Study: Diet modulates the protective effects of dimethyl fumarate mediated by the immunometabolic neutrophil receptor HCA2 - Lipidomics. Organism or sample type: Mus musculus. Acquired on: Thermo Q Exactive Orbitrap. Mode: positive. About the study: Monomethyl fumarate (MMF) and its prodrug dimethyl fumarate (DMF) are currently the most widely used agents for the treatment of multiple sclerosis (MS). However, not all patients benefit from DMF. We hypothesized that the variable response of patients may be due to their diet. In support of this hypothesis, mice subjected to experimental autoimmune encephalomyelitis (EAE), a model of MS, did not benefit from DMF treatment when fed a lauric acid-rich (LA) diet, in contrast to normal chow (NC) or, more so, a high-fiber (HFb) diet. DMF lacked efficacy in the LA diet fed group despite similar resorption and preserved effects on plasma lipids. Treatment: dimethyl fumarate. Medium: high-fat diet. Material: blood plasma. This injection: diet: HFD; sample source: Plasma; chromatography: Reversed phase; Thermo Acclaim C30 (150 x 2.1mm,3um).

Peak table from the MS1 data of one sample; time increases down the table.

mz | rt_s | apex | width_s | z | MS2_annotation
1538.109 | 549 | 4.9e7 | 17 | 1 |
758.511 | 549 | 2.7e7 | 21 | 1 |
1538.610 | 549 | 2.4e7 | 13 | 2 |
1917.389 | 549 | 2.4e7 | 13 | 2 |
2295.672 | 549 | 1.8e7 | 13 | 2 |
758.661 | 549 | 1.6e7 | 17 | 1 |
1516.930 | 549 | 1.0e7 | 13 | - |
1542.143 | 552 | 4.2e8 | 18 | 1 |
780.549 | 552 | 1.4e8 | 17 | 1 | C42H80NNaO8P+
1543.589 | 552 | 2.4e7 | 11 | - |
1551.620 | 552 | 2.4e7 | 17 | 1 |
1552.123 | 552 | 1.9e7 | 21 | 1 |
2322.184 | 552 | 1.7e7 | 17 | 2 |
790.571 | 552 | 1.6e7 | 18 | 1 | C46H81NO7P+
2321.683 | 552 | 1.5e7 | 27 | 1 |
1159.331 | 552 | 1.3e7 | 14 | 2 |
1556.094 | 552 | 1.2e7 | 14 | 2 |
1540.622 | 552 | 1.1e7 | 14 | - |
784.583 | 556 | 2.5e9 | 17 | 1 |
834.598 | 556 | 2.0e8 | 17 | 1 | C48H84NO8P [M+H]+
1569.163 | 556 | 1.3e8 | 14 | 1 |
1593.162 | 556 | 4.0e7 | 18 | - |
1498.083 | 556 | 1.9e7 | 11 | 1 |
1564.627 | 556 | 1.8e7 | 14 | 2 |
1956.917 | 556 | 1.3e7 | 14 | 1 |
1957.416 | 556 | 1.0e7 | 18 | - |
806.565 | 560 | 8.1e7 | 20 | 1 |
740.522 | 560 | 3.2e7 | 17 | 1 | PE 36:4, C41H74NO8P [M+H]+
1524.098 | 560 | 1.8e7 | 14 | 1 |
599.502 | 560 | 1.3e7 | 14 | 1 |
766.537 | 563 | 4.3e7 | 16 | 1 | C43H77NO8P+
820.582 | 563 | 2.6e7 | 16 | 1 | C47H82NO8P [M+H]+
625.518 | 563 | 1.9e7 | 13 | 1 |
1550.113 | 563 | 1.2e7 | 13 | 1 |
842.625 | 566 | 1.2e7 | 12 | 1 |
775.594 | 569 | 4.8e7 | 13 | 1 |
720.553 | 569 | 1.3e7 | 15 | 1 | C39H79NO8P+
753.613 | 572 | 1.9e9 | 17 | 1 |
830.565 | 572 | 4.0e7 | 30 | 1 |
1511.173 | 572 | 2.6e7 | 17 | 1 |
716.522 | 572 | 1.8e7 | 17 | 1 | C39H75NO8P+
1583.170 | 572 | 1.7e7 | 13 | 1 |
808.584 | 575 | 2.6e9 | 17 | 1 |
1561.189 | 575 | 2.5e8 | 14 | 1 |
1616.160 | 575 | 1.7e8 | 14 | 1 |
752.607 | 575 | 1.2e8 | 17 | - |
1506.217 | 575 | 8.5e7 | 14 | 1 |
1537.189 | 575 | 6.5e7 | 17 | 1 |
792.589 | 575 | 3.9e7 | 23 | 1 | PC O-38:6, C46H82NO7P [M+H]+
1640.164 | 575 | 3.2e7 | 17 | 1 |
1560.181 | 575 | 1.8e7 | 17 | - |
1505.211 | 575 | 1.2e7 | 14 | - |
753.684 | 575 | 1.2e7 | 17 | 1 |
627.534 | 579 | 2.9e8 | 14 | 1 |
904.589 | 579 | 1.2e8 | 14 | 1 |
1592.160 | 579 | 1.1e8 | 17 | 1 |
887.563 | 579 | 4.4e7 | 14 | 1 |
1695.138 | 579 | 4.2e7 | 14 | 1 |
746.569 | 579 | 2.8e7 | 17 | 1 |
818.603 | 579 | 2.7e7 | 17 | 1 |
1774.117 | 579 | 1.6e7 | 11 | 1 |
1791.145 | 579 | 1.6e7 | 11 | 1 |
1671.136 | 579 | 1.5e7 | 14 | 1 |
909.544 | 579 | 1.1e7 | 17 | 1 |
1587.205 | 583 | 2.0e7 | 17 | 1 |
1574.150 | 583 | 1.8e7 | 14 | 1 |
742.538 | 583 | 1.6e7 | 14 | 1 | C41H77NO8P+
748.527 | 583 | 1.2e7 | 14 | 1 |
834.599 | 586 | 5.4e8 | 18 | 1 | C48H84NO8P [M+H]+
766.574 | 586 | 1.9e8 | 18 | 1 | C44H81NO7P+
856.582 | 589 | 2.8e7 | 20 | 1 |
796.585 | 593 | 2.6e8 | 19 | 1 | C45H83NO8P+
807.637 | 593 | 1.5e8 | 16 | 1 |
603.535 | 593 | 2.0e7 | 16 | 1 |
818.567 | 596 | 2.7e7 | 16 | 1 | C45H82NO8P [M+Na]+
829.619 | 596 | 2.5e7 | 16 | 1 | C47H87N2NaO6P+
822.600 | 596 | 2.4e7 | 18 | 1 | C47H85NO8P+
711.566 | 599 | 1.3e7 | 16 | 1 |
663.454 | 602 | 5.3e8 | 13 | 1 |
1342.928 | 602 | 1.7e8 | 13 | 1 |
607.391 | 602 | 9.4e7 | 13 | 1 |
680.480 | 602 | 8.1e7 | 13 | 1 |
685.435 | 602 | 6.9e7 | 13 | 1 |
1347.882 | 602 | 5.9e7 | 13 | 1 |
860.616 | 602 | 3.0e7 | 16 | 1 |
551.328 | 602 | 2.9e7 | 13 | 1 |
708.511 | 602 | 2.8e7 | 16 | 1 |
766.539 | 602 | 2.5e7 | 13 | 1 | C43H77NO8P+
495.266 | 602 | 1.6e7 | 13 | 1 |
1370.958 | 602 | 1.5e7 | 13 | 1 |
1325.901 | 602 | 1.4e7 | 13 | 1 |
742.575 | 605 | 5.3e7 | 16 | 1 |
768.591 | 609 | 3.8e8 | 17 | 1 |
790.572 | 609 | 3.8e7 | 20 | 1 |
794.606 | 612 | 3.4e8 | 18 | 1 | C46H84NO7P [M+H]+
772.585 | 612 | 2.4e8 | 17 | 1 | C43H82NO8P [M+H]+
812.607 | 612 | 5.4e7 | 18 | - |
816.587 | 612 | 4.4e7 | 18 | 1 |
724.528 | 612 | 2.2e7 | 10 | 1 |
799.603 | 612 | 1.4e7 | 20 | 1 |
718.575 | 612 | 1.0e7 | 33 | 1 | PC O-32:1, C40H80NO7P [M+H]+
832.583 | 615 | 4.7e7 | 18 | 1 | C46H84NO8P [M+Na]+
834.601 | 622 | 1.0e9 | 18 | 1 | C48H85NO8P+
856.581 | 622 | 8.6e7 | 15 | 1 |
1668.192 | 622 | 2.7e7 | 11 | 1 |
744.590 | 626 | 1.3e8 | 18 | 1 |
731.607 | 626 | 8.1e7 | 14 | 1 | C41H84N2O6P+
756.551 | 626 | 4.9e7 | 14 | 1 |
1568.161 | 626 | 3.0e7 | 14 | 1 |
1590.142 | 626 | 1.4e7 | 14 | 1 |
833.653 | 626 | 1.2e7 | 14 | - |
734.570 | 630 | 7.3e8 | 18 | 1 |
770.604 | 630 | 5.7e7 | 18 | 1 |
792.589 | 630 | 2.2e7 | 15 | 1 |
820.621 | 630 | 2.2e7 | 18 | 1 | C48H86NO7P [M+H]+
627.535 | 630 | 1.5e7 | 18 | 1 |
1468.130 | 630 | 1.0e7 | 15 | 1 |
1494.146 | 633 | 3.7e7 | 15 | 1 |
1594.174 | 633 | 1.9e7 | 24 | 1 |
1516.127 | 633 | 1.2e7 | 15 | 1 |
760.585 | 637 | 3.2e9 | 16 | 1 | C42H82NO8P [M+H]+
1520.163 | 637 | 2.7e8 | 16 | 1 |
822.599 | 637 | 2.9e7 | 16 | 1 |
658.540 | 637 | 1.4e7 | 14 | 1 |
782.566 | 640 | 1.2e8 | 20 | 1 | C42H82NNaO8P+
1542.143 | 640 | 6.8e7 | 16 | 1 |
1542.646 | 640 | 1.7e7 | 11 | 1 |
760.643 | 640 | 1.3e7 | 16 | - |
1162.356 | 640 | 1.2e7 | 11 | 2 |
1546.177 | 643 | 4.3e7 | 13 | 1 |
1570.177 | 646 | 1.6e8 | 13 | 1 |
684.203 | 646 | 1.9e7 | 13 | 1 |
783.637 | 646 | 1.5e7 | 13 | 1 | C45H87N2O6P [M+H]+
1592.159 | 646 | 1.4e7 | 13 | 1 |
2428.770 | 646 | 1.3e7 | 14 | 1 |
836.614 | 650 | 1.3e8 | 20 | 1 |
1646.206 | 650 | 2.0e7 | 17 | 1 |
795.610 | 650 | 1.6e7 | 20 | - |
810.601 | 653 | 6.5e9 | 20 | 1 | C46H84NO8P [M+H]+
1620.194 | 653 | 7.7e8 | 17 | 1 |
2451.769 | 653 | 1.2e7 | 17 | 2 |
1647.654 | 653 | 1.2e7 | 13 | - |
2430.282 | 653 | 1.1e7 | 14 | 2 |
1642.174 | 657 | 5.1e7 | 20 | 1 |
820.619 | 657 | 2.1e7 | 20 | 1 |
1642.676 | 657 | 1.8e7 | 13 | 1 |
832.580 | 661 | 1.1e8 | 23 | 1 |
1237.378 | 661 | 1.1e7 | 13 | 2 |
1618.175 | 663 | 3.0e7 | 12 | 1 |
809.652 | 663 | 2.8e7 | 15 | 1 |
1596.190 | 666 | 1.6e8 | 14 | 1 |
786.661 | 669 | 2.9e7 | 20 | 1 |
786.601 | 672 | 6.3e9 | 17 | 1 | C44H85NO8P+
1572.194 | 672 | 7.4e8 | 17 | 1 |
2379.769 | 672 | 1.7e7 | 17 | 2 |
2357.789 | 672 | 1.3e7 | 12 | 1 |
786.541 | 675 | 2.2e7 | 23 | 1 |
1599.654 | 675 | 1.5e7 | 17 | 1 |
1594.175 | 678 | 5.4e7 | 26 | 1 |
1594.675 | 678 | 1.7e7 | 17 | 1 |
818.603 | 678 | 1.1e7 | 31 | - |
768.555 | 680 | 5.8e7 | 15 | 1 |
1554.147 | 680 | 3.1e7 | 11 | 1 |
627.534 | 680 | 2.2e7 | 15 | 1 |
808.582 | 686 | 1.2e8 | 36 | 1 |
876.570 | 690 | 1.8e7 | 19 | 1 |
832.582 | 690 | 1.4e7 | 19 | 1 | C46H84NO8P [M+Na]+
718.575 | 696 | 1.1e7 | 20 | 1 | C40H80NO7P [M+H]+
796.621 | 699 | 6.4e7 | 20 | 1 |
822.637 | 699 | 4.7e7 | 17 | 1 | C48H88NO7P [M+H]+
744.554 | 699 | 3.1e7 | 17 | 1 |
824.615 | 699 | 2.2e7 | 17 | 1 | C47H87NO8P+
603.535 | 699 | 1.4e7 | 17 | 1 |
836.617 | 703 | 1.3e9 | 20 | 1 |
858.597 | 703 | 1.0e8 | 20 | 1 |
862.631 | 703 | 2.3e7 | 14 | 1 | PC 42:6, C50H88NO8P [M+H]+
1694.207 | 703 | 2.1e7 | 17 | 1 |
1622.209 | 703 | 1.3e7 | 17 | 1 |
744.590 | 703 | 1.2e7 | 17 | 1 |
926.586 | 703 | 1.2e7 | 26 | - |
1672.222 | 706 | 4.2e7 | 13 | 1 |
774.601 | 706 | 3.8e7 | 20 | 1 |
1648.225 | 706 | 3.2e7 | 13 | 1 |
1670.207 | 706 | 1.7e7 | 16 | 1 |
820.622 | 706 | 1.5e7 | 19 | 1 | PC O-40:6, C48H86NO7P [M+H]+
812.617 | 710 | 5.5e8 | 19 | 1 | C46H87NO8P+
834.599 | 710 | 4.5e7 | 27 | 1 |
776.560 | 710 | 1.5e7 | 16 | 1 | C45H79NO7P+
794.607 | 716 | 3.7e7 | 17 | 1 | C46H84NO7P [M+H]+
720.591 | 719 | 6.6e7 | 20 | 1 |
746.607 | 721 | 1.5e8 | 21 | 1 |
824.617 | 724 | 8.0e7 | 15 | 1 | C47H86NO8P [M+H]+
768.589 | 724 | 2.6e7 | 24 | 1 |
846.599 | 724 | 1.4e7 | 18 | 1 | C47H86NNaO8P+
665.512 | 739 | 3.4e7 | 15 | 1 |
800.617 | 745 | 1.3e8 | 16 | 1 | C45H86NO8P [M+H]+
796.622 | 745 | 1.1e8 | 16 | 1 |
1482.906 | 745 | 4.9e7 | 16 | 1 |
752.560 | 745 | 2.8e7 | 16 | 1 |
1499.932 | 745 | 2.3e7 | 16 | 1 |
1504.886 | 745 | 2.1e7 | 16 | 1 |
822.599 | 745 | 2.0e7 | 19 | 1 |
818.603 | 745 | 1.7e7 | 19 | 1 |
838.632 | 749 | 1.8e8 | 19 | 1 |
860.613 | 749 | 3.1e7 | 19 | 1 |
758.223 | 752 | 7.3e7 | 15 | 1 |
785.653 | 761 | 2.7e7 | 17 | 1 | C45H90N2O6P+
1456.890 | 763 | 3.7e7 | 14 | 1 |
1478.871 | 763 | 1.7e7 | 17 | 1 |
1473.916 | 763 | 1.7e7 | 14 | 1 |
784.583 | 766 | 3.5e7 | 15 | 1 |
615.496 | 766 | 2.6e7 | 12 | 1 |
762.601 | 769 | 2.0e8 | 18 | 1 | C42H85NO8P+
772.622 | 769 | 3.6e7 | 21 | 1 | PC O-36:2, C44H86NO7P [M+H]+
759.638 | 769 | 2.2e7 | 18 | 1 | C43H87N2O6P [M+H]+
641.511 | 772 | 2.6e7 | 12 | 1 |
601.519 | 772 | 1.3e7 | 16 | 1 |
810.598 | 775 | 1.1e8 | 22 | 1 |
636.556 | 775 | 1.3e7 | 16 | 1 | DG 36:3, C39H70O5 [M+NH4]+
1429.120 | 775 | 1.3e7 | 12 | 1 |
850.631 | 775 | 1.2e7 | 15 | 1 | C49H89NO8P+
788.617 | 778 | 8.2e8 | 19 | 1 | C44H86NO8P [M+H]+
811.668 | 778 | 2.9e8 | 16 | 1 | C47H92N2O6P+
833.650 | 778 | 6.5e7 | 19 | 1 | C47H91N2O6P [M+Na]+
1576.225 | 778 | 1.8e7 | 13 | 1 |
1598.207 | 778 | 1.8e7 | 16 | 1 |
1621.261 | 782 | 1.6e7 | 16 | 1 |
878.586 | 782 | 1.5e7 | 24 | 1 |
814.633 | 799 | 6.9e7 | 17 | 1 | PC 38:2, C46H88NO8P [M+H]+
785.655 | 799 | 6.1e7 | 14 | 1 |
838.632 | 799 | 4.3e7 | 17 | 1 |
807.636 | 799 | 1.8e7 | 14 | 1 |
836.615 | 799 | 1.7e7 | 17 | 1 |
822.637 | 799 | 1.4e7 | 19 | 1 | PC O-40:5, C48H88NO7P [M+H]+
610.540 | 802 | 5.8e7 | 11 | 1 |
1198.092 | 802 | 1.6e7 | 11 | 1 |
570.548 | 802 | 1.2e7 | 11 | 1 |
799.671 | 832 | 3.1e7 | 16 | 1 | SM 41:2;O2, C46H91N2O6P [M+H]+
1470.908 | 832 | 1.5e7 | 12 | 1 |
832.241 | 859 | 2.9e7 | 11 | 1 |
548.503 | 867 | 2.9e8 | 13 | 1 |
475.414 | 867 | 6.1e7 | 13 | 1 |
553.458 | 867 | 5.4e7 | 13 | 1 |
419.351 | 867 | 2.7e7 | 13 | 1 | C27H47O3+
799.669 | 872 | 2.7e7 | 17 | 1 | C46H92N2O6P+
617.511 | 878 | 1.4e7 | 12 | 1 |
643.527 | 880 | 2.1e7 | 11 | 1 |
903.652 | 886 | 1.3e7 | 22 | 1 |
780.589 | 886 | 1.2e7 | 13 | 1 | C45H83NO7P+
824.650 | 889 | 4.0e7 | 16 | 1 | C48H91NO7P+
1626.359 | 889 | 3.1e7 | 13 | 1 |
1242.002 | 889 | 1.1e7 | 13 | 2 |
813.683 | 892 | 1.1e9 | 16 | 1 | C47H93N2O6P [M+H]+
835.663 | 892 | 2.0e8 | 19 | 1 | C47H93N2NaO6P+
1648.339 | 892 | 6.1e7 | 13 | 1 |
1484.917 | 895 | 4.5e7 | 15 | 1 |
1501.944 | 895 | 2.2e7 | 15 | 1 |
1506.898 | 895 | 1.4e7 | 17 | 1 |
772.273 | 898 | 1.5e7 | 12 | 1 |
816.646 | 901 | 1.6e7 | 24 | 1 | PC 38:1, C46H90NO8P [M+H]+
790.631 | 904 | 4.8e7 | 18 | 1 | PC 36:0, C44H88NO8P [M+H]+
787.669 | 907 | 2.6e8 | 15 | 1 |
809.650 | 907 | 8.1e7 | 15 | 1 |
800.652 | 910 | 1.3e7 | 18 | 1 |
782.606 | 910 | 1.0e7 | 12 | 1 |
832.664 | 916 | 2.3e7 | 12 | 1 |
792.671 | 916 | 1.1e7 | 10 | 1 |
806.649 | 926 | 1.9e7 | 11 | 1 |
813.686 | 932 | 6.4e7 | 16 | 1 | C47H93N2O6P [M+H]+
835.667 | 932 | 1.8e7 | 16 | 1 | C47H93N2NaO6P+
647.460 | 937 | 2.8e7 | 10 | 1 |
801.685 | 963 | 1.2e8 | 13 | 1 |
823.666 | 963 | 3.6e7 | 13 | 1 |
846.293 | 968 | 1.2e7 | 11 | 1 |
670.611 | 992 | 1.9e7 | 9 | 1 |
815.699 | 1007 | 4.0e8 | 15 | 1 | C47H96N2O6P+
837.679 | 1007 | 1.2e8 | 15 | 1 |
905.667 | 1007 | 1.6e7 | 15 | 1 |
1652.370 | 1007 | 1.4e7 | 10 | 1 |
834.678 | 1016 | 2.1e7 | 11 | 1 |
741.600 | 1071 | 2.2e7 | 10 | 1 |
736.645 | 1071 | 1.7e7 | 10 | 1 |
672.626 | 1079 | 3.3e7 | 10 | 1 |
632.633 | 1079 | 1.7e7 | 10 | 1 | Cer 42:1;O2, C42H83NO3 [M+H-H2O]+
788.676 | 1085 | 1.2e7 | 9 | 1 | TG 46:4, C49H86O6 [M+NH4]+
793.631 | 1085 | 1.2e7 | 10 | 1 | C49H86O6 [M+Na]+
817.609 | 1104 | 3.3e7 | 10 | 1 |
812.655 | 1104 | 2.0e7 | 9 | 1 |
795.628 | 1104 | 1.5e7 | 9 | 1 |
890.724 | 1115 | 1.2e7 | 11 | 1 |
895.678 | 1115 | 1.0e7 | 11 | 1 |
743.615 | 1121 | 1.3e7 | 11 | 1 |
840.707 | 1121 | 1.3e7 | 11 | 1 | TG 50:6, C53H90O6 [M+NH4]+
845.662 | 1121 | 1.2e7 | 11 | 1 |
738.660 | 1121 | 1.2e7 | 11 | 1 |
769.630 | 1130 | 2.1e7 | 10 | 1 |
790.690 | 1131 | 2.6e7 | 12 | 1 | TG 46:3, C49H88O6 [M+NH4]+
764.675 | 1131 | 2.6e7 | 11 | 1 |
795.645 | 1131 | 1.8e7 | 10 | 1 | C49H88O6 [M+Na]+
947.707 | 1134 | 2.1e7 | 12 | 1 |
942.753 | 1135 | 3.3e7 | 14 | 1 | C61H96O6 [M+NH4]+
816.706 | 1138 | 3.1e8 | 12 | 1 |
1620.333 | 1138 | 2.4e7 | 10 | 1 |
519.439 | 1138 | 2.2e7 | 12 | 1 |
599.502 | 1138 | 1.6e7 | 12 | 1 |
799.679 | 1138 | 1.2e7 | 12 | 1 |
866.721 | 1138 | 1.1e7 | 18 | 1 | TG 52:7, C55H92O6 [M+NH4]+
821.660 | 1141 | 1.4e8 | 12 | 1 |
837.634 | 1141 | 1.0e7 | 12 | 1 |
918.753 | 1149 | 2.7e8 | 10 | 1 |
968.768 | 1149 | 1.3e8 | 10 | 1 | TG 60:12, C63H98O6 [M+NH4]+
923.707 | 1149 | 1.0e8 | 15 | 1 |
973.722 | 1149 | 5.1e7 | 10 | 1 | C63H98O6 [M+Na]+
892.737 | 1156 | 2.1e7 | 16 | 1 |
897.693 | 1156 | 1.2e7 | 11 | 1 | C57H94NaO6+
873.692 | 1159 | 1.3e7 | 11 | 1 |
944.769 | 1165 | 2.0e9 | 10 | 1 |
949.722 | 1165 | 2.6e8 | 13 | 1 |
994.783 | 1165 | 6.2e7 | 13 | 1 |
623.502 | 1165 | 4.0e7 | 10 | 1 |
1876.456 | 1165 | 3.9e7 | 10 | 1 |
1871.501 | 1165 | 2.5e7 | 10 | 1 |
927.742 | 1165 | 2.2e7 | 10 | 1 |
842.721 | 1165 | 2.0e7 | 20 | 1 | TG 50:5, C53H92O6 [M+NH4]+
965.695 | 1165 | 1.8e7 | 13 | 1 |
816.705 | 1165 | 1.1e7 | 13 | 1 |
986.788 | 1165 | 1.1e7 | 13 | 1 |
868.737 | 1171 | 6.9e7 | 14 | 1 |
894.753 | 1173 | 2.2e8 | 16 | 1 |
899.708 | 1173 | 7.0e7 | 11 | 1 |
766.690 | 1173 | 2.3e7 | 11 | 1 | TG 44:1, C47H88O6 [M+NH4]+
873.692 | 1173 | 1.7e7 | 14 | 1 |
818.721 | 1179 | 5.2e8 | 13 | 1 |
823.676 | 1179 | 7.6e7 | 13 | 1 |
601.517 | 1179 | 3.1e7 | 13 | 1 |
521.455 | 1179 | 2.5e7 | 13 | 1 |
1726.409 | 1179 | 1.6e7 | 13 | 1 |
920.768 | 1181 | 1.4e9 | 16 | 1 | TG 56:8, C59H98O6 [M+NH4]+
970.783 | 1181 | 9.7e8 | 10 | 1 |
792.706 | 1181 | 1.9e8 | 10 | 1 |
925.723 | 1181 | 1.5e8 | 16 | 1 |
975.738 | 1181 | 1.0e8 | 13 | 1 |
797.661 | 1181 | 3.3e7 | 10 | 1 |
519.439 | 1181 | 3.2e7 | 10 | 1 |
1879.474 | 1181 | 1.5e7 | 10 | 1 |
575.502 | 1181 | 1.5e7 | 10 | 1 |
904.745 | 1181 | 1.3e7 | 13 | 1 |
1020.798 | 1181 | 1.2e7 | 13 | 1 | C67H102O6 [M+NH4]+
844.737 | 1187 | 2.8e8 | 11 | 1 | TG 50:4, C53H94O6 [M+NH4]+
849.692 | 1187 | 5.5e7 | 11 | 1 |
547.471 | 1187 | 1.8e7 | 11 | 1 |
573.486 | 1187 | 1.8e7 | 14 | 1 |
870.753 | 1189 | 2.7e8 | 25 | 1 | TG 52:5, C55H96O6 [M+NH4]+
875.708 | 1189 | 5.1e7 | 14 | 1 |
599.502 | 1192 | 1.3e8 | 14 | 1 |
1780.455 | 1192 | 4.5e7 | 14 | 1 |
1775.501 | 1192 | 3.1e7 | 8 | 1 |
1805.461 | 1192 | 1.3e7 | 22 | - |
938.792 | 1192 | 1.1e7 | 11 | 1 |
896.769 | 1195 | 2.0e9 | 11 | 1 | TG 54:6, C57H98O6 [M+NH4]+
901.723 | 1195 | 2.3e8 | 11 | 1 |
996.799 | 1195 | 1.2e8 | 11 | 1 | C65H106NO6+
879.742 | 1195 | 4.5e7 | 11 | 1 |
1022.815 | 1195 | 1.4e7 | 14 | 1 |
1001.753 | 1195 | 1.3e7 | 14 | 1 | C65H102NaO6+
908.767 | 1195 | 1.1e7 | 22 | 1 | TG 55:7, C58H98O6 [M+NH4]+
917.696 | 1195 | 1.1e7 | 11 | 1 |
1830.472 | 1198 | 2.2e7 | 17 | 1 |
1825.517 | 1198 | 1.6e7 | 14 | 1 |
946.785 | 1200 | 1.4e9 | 11 | 1 |
951.738 | 1200 | 1.6e8 | 14 | 1 |
625.518 | 1200 | 3.3e7 | 22 | 1 |
1880.487 | 1200 | 1.3e7 | 11 | 1 |
998.815 | 1206 | 1.3e8 | 13 | 1 |
858.754 | 1206 | 2.9e7 | 13 | 1 | TG 51:4, C54H96O6 [M+NH4]+
1003.770 | 1206 | 2.3e7 | 11 | 1 |
884.770 | 1206 | 2.0e7 | 13 | 1 |
922.785 | 1211 | 2.1e9 | 13 | 1 |
972.800 | 1211 | 5.9e8 | 13 | 1 |
927.739 | 1211 | 1.7e8 | 13 | 1 |
977.755 | 1211 | 4.1e7 | 13 | 1 |
1801.520 | 1211 | 3.1e7 | 11 | 1 |
1806.473 | 1211 | 3.1e7 | 11 | 1 |
1832.488 | 1211 | 2.2e7 | 13 | 1 |
1827.534 | 1211 | 2.2e7 | 11 | 1 |
1781.461 | 1211 | 2.0e7 | 11 | 1 |
906.758 | 1211 | 2.0e7 | 21 | 1 |
1883.504 | 1211 | 1.1e7 | 22 | 1 |
1775.505 | 1211 | 1.1e7 | 11 | 1 |
1878.553 | 1211 | 1.0e7 | 11 | 1 |
896.770 | 1214 | 1.4e9 | 13 | 1 |
794.722 | 1214 | 1.1e8 | 11 | 1 |
623.502 | 1214 | 2.9e7 | 13 | 1 |
521.456 | 1214 | 2.4e7 | 11 | 1 | C33H61O4+
768.706 | 1214 | 2.3e7 | 11 | 1 |
880.746 | 1214 | 1.5e7 | 13 | - |
799.677 | 1214 | 1.3e7 | 11 | 1 |
495.440 | 1214 | 1.1e7 | 11 | - |
603.533 | 1214 | 1.0e7 | 8 | - |
846.754 | 1217 | 6.4e8 | 11 | 1 | TG 50:3, C53H96O6 [M+NH4]+
